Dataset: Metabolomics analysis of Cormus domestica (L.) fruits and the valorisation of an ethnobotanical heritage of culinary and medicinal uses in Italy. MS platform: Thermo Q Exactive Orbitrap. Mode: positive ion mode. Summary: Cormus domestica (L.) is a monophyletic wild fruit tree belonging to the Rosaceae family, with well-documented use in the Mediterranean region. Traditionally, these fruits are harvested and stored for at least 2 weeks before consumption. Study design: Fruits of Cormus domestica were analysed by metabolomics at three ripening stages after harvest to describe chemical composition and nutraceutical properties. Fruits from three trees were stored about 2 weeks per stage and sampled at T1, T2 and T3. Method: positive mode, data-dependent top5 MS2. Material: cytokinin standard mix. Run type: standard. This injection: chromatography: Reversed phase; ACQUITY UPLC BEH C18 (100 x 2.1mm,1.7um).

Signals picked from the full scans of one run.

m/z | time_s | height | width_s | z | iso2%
189.0004 | 129 | 1.1e5 | 12 | - | -
163.9650 | 130 | 6.6e5 | 207 | - | -
243.2317 | 130 | 1.3e5 | 39 | - | -
259.1473 | 130 | 1.0e5 | 4 | - | -
122.9293 | 130 | 9.4e4 | 3 | - | -
159.1015 | 130 | 1.3e5 | 23 | - | -
154.0861 | 130 | 1.1e5 | 14 | - | -
157.9776 | 131 | 1.1e5 | 6 | - | -
146.9612 | 133 | 1.2e5 | 8 | - | -
143.0337 | 134 | 1.2e6 | 6 | - | -
181.1222 | 134 | 1.4e5 | 28 | - | -
132.9205 | 134 | 1.2e5 | 13 | - | -
98.0317 | 134 | 1.2e5 | 3 | - | -
184.0897 | 134 | 1.1e5 | 5 | - | -
71.0490 | 134 | 1.1e5 | 13 | - | -
148.9757 | 135 | 1.2e6 | 9 | - | -
117.1021 | 135 | 1.2e5 | 30 | - | -
100.0473 | 136 | 1.2e5 | 7 | - | -
174.0760 | 136 | 1.1e5 | 5 | - | -
83.0854 | 136 | 9.8e4 | 8 | - | -
194.9748 | 137 | 1.1e5 | 21 | - | -
105.9537 | 138 | 1.4e5 | 47 | - | -
272.2663 | 139 | 1.2e5 | 7 | - | -
173.9806 | 139 | 1.2e5 | 14 | - | -
134.0393 | 139 | 1.2e5 | 21 | - | -
88.9524 | 139 | 1.1e5 | 6 | - | -
153.0546 | 139 | 3.6e5 | 161 | - | -
123.0137 | 139 | 1.2e5 | 12 | - | -
180.0337 | 139 | 1.0e5 | 6 | - | -
112.9574 | 140 | 1.3e5 | 70 | - | -
108.0443 | 140 | 1.1e5 | 8 | - | -
86.9526 | 140 | 1.1e5 | 13 | - | -
247.0123 | 141 | 1.2e5 | 8 | - | -
159.9818 | 141 | 1.2e5 | 10 | - | -
338.3414 | 141 | 1.0e5 | 7 | - | -
152.1280 | 142 | 2.9e5 | 136 | - | -
136.0752 | 143 | 2.1e5 | 6 | - | -
261.9769 | 144 | 1.2e5 | 13 | - | -
167.1429 | 144 | 1.2e5 | 10 | - | -
100.0392 | 145 | 1.2e5 | 26 | - | -
